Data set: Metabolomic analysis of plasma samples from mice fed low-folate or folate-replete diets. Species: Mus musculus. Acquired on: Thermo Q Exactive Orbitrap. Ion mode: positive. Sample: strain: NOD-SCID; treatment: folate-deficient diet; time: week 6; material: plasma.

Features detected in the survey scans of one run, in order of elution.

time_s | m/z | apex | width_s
341 | 171.100 | 6.6e4 | 17
342 | 132.143 | 1.5e5 | 15
342 | 231.074 | 1.2e5 | 17
342 | 86.117 | 8.8e4 | 16
342 | 137.106 | 8.5e4 | 11
343 | 209.092 | 5.5e5 | 19
343 | 129.105 | 3.8e5 | 16
343 | 370.233 | 2.6e5 | 25
343 | 521.329 | 1.0e5 | 16
343 | 237.048 | 9.8e4 | 11
343 | 275.164 | 6.9e4 | 28
344 | 86.075 | 8.9e4 | 19
344 | 212.175 | 6.5e4 | 12
344 | 421.322 | 6.2e4 | 22
344 | 235.169 | 6.0e4 | 15
346 | 871.446 | 6.8e5 | 12
346 | 176.066 | 3.3e5 | 19
346 | 86.099 | 1.4e5 | 14
346 | 153.091 | 1.0e5 | 13
346 | 210.899 | 9.9e4 | 104
346 | 387.153 | 9.8e4 | 21
346 | 677.210 | 8.7e4 | 15
346 | 371.217 | 7.5e4 | 19
346 | 86.118 | 7.1e4 | 13
346 | 462.146 | 7.0e4 | 24
346 | 183.083 | 6.8e4 | 14
346 | 410.183 | 5.9e4 | 15
347 | 138.116 | 3.7e5 | 14
347 | 874.119 | 2.2e5 | 9
347 | 173.129 | 2.0e5 | 20
347 | 129.066 | 1.7e5 | 30
347 | 515.316 | 1.7e5 | 19
347 | 84.508 | 1.2e5 | 18
347 | 814.686 | 1.0e5 | 24
347 | 92.045 | 1.0e5 | 8
347 | 525.375 | 7.1e4 | 6
347 | 92.082 | 6.9e4 | 5
347 | 87.510 | 6.9e4 | 11
347 | 336.147 | 6.6e4 | 14
347 | 210.096 | 6.4e4 | 22
347 | 248.164 | 6.3e4 | 25
348 | 132.097 | 2.4e5 | 12
348 | 116.107 | 1.8e5 | 15
348 | 192.888 | 1.2e5 | 16
348 | 219.170 | 1.1e5 | 7
348 | 236.916 | 9.7e4 | 24
348 | 154.086 | 9.1e4 | 34
348 | 840.398 | 8.7e4 | 22
348 | 139.112 | 6.9e4 | 30
348 | 239.149 | 6.2e4 | 38
348 | 137.071 | 5.7e4 | 42
349 | 829.419 | 3.3e5 | 34
349 | 212.087 | 2.6e5 | 6
349 | 676.207 | 1.8e5 | 15
349 | 84.396 | 1.1e5 | 19
349 | 452.321 | 7.4e4 | 25
349 | 904.589 | 7.2e4 | 45
349 | 112.076 | 5.6e4 | 21
350 | 187.058 | 1.8e5 | 14
350 | 210.079 | 1.0e5 | 30
350 | 226.119 | 8.8e4 | 19
350 | 164.071 | 8.5e4 | 17
350 | 194.886 | 8.0e4 | 34
350 | 157.097 | 7.5e4 | 46
351 | 229.118 | 1.3e5 | 22
351 | 243.149 | 9.9e4 | 13
351 | 205.120 | 9.4e4 | 8
351 | 142.050 | 8.9e4 | 9
351 | 126.055 | 7.4e4 | 19
351 | 98.984 | 7.1e4 | 18
351 | 200.165 | 6.8e4 | 24
351 | 245.150 | 6.7e4 | 22
351 | 74.068 | 6.2e4 | 42
353 | 835.074 | 6.8e5 | 35
353 | 85.028 | 2.4e5 | 7
353 | 86.098 | 1.6e5 | 22
353 | 257.165 | 8.4e4 | 15
353 | 124.039 | 7.7e4 | 43
353 | 438.179 | 6.8e4 | 12
354 | 137.046 | 6.5e5 | 4
354 | 92.045 | 1.2e5 | 8
354 | 84.396 | 1.0e5 | 7
354 | 154.123 | 6.5e4 | 21
354 | 283.165 | 5.7e4 | 21
355 | 202.119 | 5.0e5 | 20
355 | 204.112 | 2.4e5 | 15
355 | 160.133 | 2.2e5 | 17
355 | 843.070 | 1.4e5 | 19
355 | 228.098 | 1.3e5 | 14
355 | 229.199 | 9.1e4 | 58
355 | 96.064 | 8.3e4 | 19
355 | 250.988 | 7.5e4 | 13
355 | 446.121 | 7.1e4 | 12
355 | 92.639 | 6.5e4 | 8
355 | 148.087 | 6.3e4 | 8
355 | 497.343 | 5.8e4 | 12
356 | 621.062 | 1.6e5 | 27
356 | 196.061 | 1.4e5 | 13
356 | 304.899 | 9.3e4 | 17
356 | 280.162 | 8.8e4 | 43
357 | 121.028 | 6.4e5 | 14
357 | 112.051 | 4.0e5 | 14
357 | 85.028 | 3.4e5 | 10
357 | 205.121 | 1.5e5 | 11
357 | 84.508 | 1.2e5 | 5
357 | 100.112 | 1.2e5 | 35
357 | 252.048 | 8.7e4 | 42
357 | 244.133 | 8.7e4 | 32
357 | 142.098 | 8.4e4 | 37
357 | 146.081 | 7.8e4 | 15
357 | 391.960 | 7.2e4 | 13
357 | 142.123 | 6.6e4 | 48
357 | 224.084 | 6.4e4 | 13
359 | 167.082 | 2.5e5 | 21
359 | 250.074 | 1.4e5 | 18
359 | 91.971 | 1.3e5 | 24
359 | 140.082 | 1.3e5 | 111
359 | 380.173 | 1.0e5 | 58
359 | 182.085 | 6.8e4 | 13
359 | 97.076 | 6.1e4 | 8
360 | 842.736 | 1.9e5 | 17
360 | 128.954 | 1.4e5 | 31
360 | 249.185 | 1.2e5 | 82
360 | 212.897 | 9.7e4 | 32
360 | 87.510 | 8.4e4 | 15
361 | 172.170 | 5.0e5 | 25
361 | 84.044 | 3.8e5 | 19
361 | 621.313 | 2.6e5 | 8
361 | 168.077 | 2.6e5 | 23
361 | 212.175 | 2.4e5 | 15
361 | 271.140 | 1.6e5 | 18
361 | 204.199 | 1.4e5 | 14
361 | 92.045 | 1.3e5 | 14
361 | 394.189 | 1.2e5 | 51
361 | 205.121 | 9.7e4 | 9
361 | 382.876 | 8.8e4 | 19
361 | 212.164 | 8.6e4 | 31
361 | 120.056 | 7.7e4 | 13
361 | 151.112 | 5.6e4 | 6
362 | 168.090 | 6.8e5 | 15
362 | 383.217 | 6.2e5 | 104
362 | 103.955 | 4.6e5 | 33
362 | 84.508 | 1.4e5 | 8
362 | 195.088 | 7.5e4 | 24
362 | 232.128 | 6.7e4 | 14
362 | 331.223 | 6.4e4 | 8
363 | 835.744 | 6.1e5 | 40
363 | 212.106 | 5.4e5 | 21
363 | 621.564 | 1.6e5 | 34
363 | 878.103 | 1.5e5 | 8
363 | 91.971 | 1.4e5 | 7
363 | 177.088 | 1.2e5 | 11
363 | 92.083 | 7.7e4 | 20
363 | 137.027 | 7.0e4 | 7
363 | 248.164 | 6.0e4 | 10
365 | 313.176 | 2.9e5 | 103
365 | 118.052 | 2.0e5 | 12
365 | 142.086 | 1.9e5 | 35
365 | 732.553 | 1.8e5 | 49
365 | 127.073 | 1.6e5 | 10
365 | 136.064 | 1.5e5 | 15
365 | 184.108 | 1.5e5 | 22
365 | 621.815 | 1.3e5 | 7
365 | 393.290 | 1.3e5 | 12
365 | 84.395 | 1.2e5 | 24
365 | 115.087 | 1.1e5 | 17
365 | 150.066 | 9.0e4 | 15
365 | 84.620 | 7.8e4 | 25
365 | 139.076 | 7.4e4 | 27
365 | 155.082 | 6.7e4 | 17
365 | 203.184 | 5.9e4 | 12
366 | 121.966 | 4.5e5 | 109
366 | 836.077 | 3.1e5 | 39
366 | 874.452 | 2.0e5 | 9
366 | 132.098 | 1.9e5 | 17
366 | 428.204 | 1.2e5 | 17
366 | 125.000 | 1.2e5 | 10
366 | 420.332 | 1.1e5 | 26
366 | 87.510 | 1.0e5 | 12
366 | 212.077 | 9.7e4 | 18
366 | 245.149 | 8.7e4 | 13
366 | 139.112 | 8.0e4 | 12
366 | 400.887 | 7.9e4 | 13
366 | 92.639 | 7.2e4 | 8
366 | 87.093 | 6.9e4 | 17
366 | 87.175 | 6.3e4 | 11
367 | 184.064 | 5.0e5 | 11
367 | 137.040 | 4.0e5 | 11
367 | 734.568 | 2.8e5 | 40
367 | 132.107 | 2.1e5 | 19
367 | 790.619 | 1.5e5 | 52
367 | 132.109 | 1.3e5 | 13
367 | 115.075 | 1.3e5 | 47
367 | 106.086 | 1.3e5 | 18
367 | 134.109 | 1.2e5 | 15
367 | 430.156 | 1.2e5 | 8
367 | 800.614 | 1.1e5 | 32
367 | 156.102 | 8.3e4 | 9
367 | 152.082 | 7.7e4 | 9
367 | 127.050 | 7.6e4 | 32
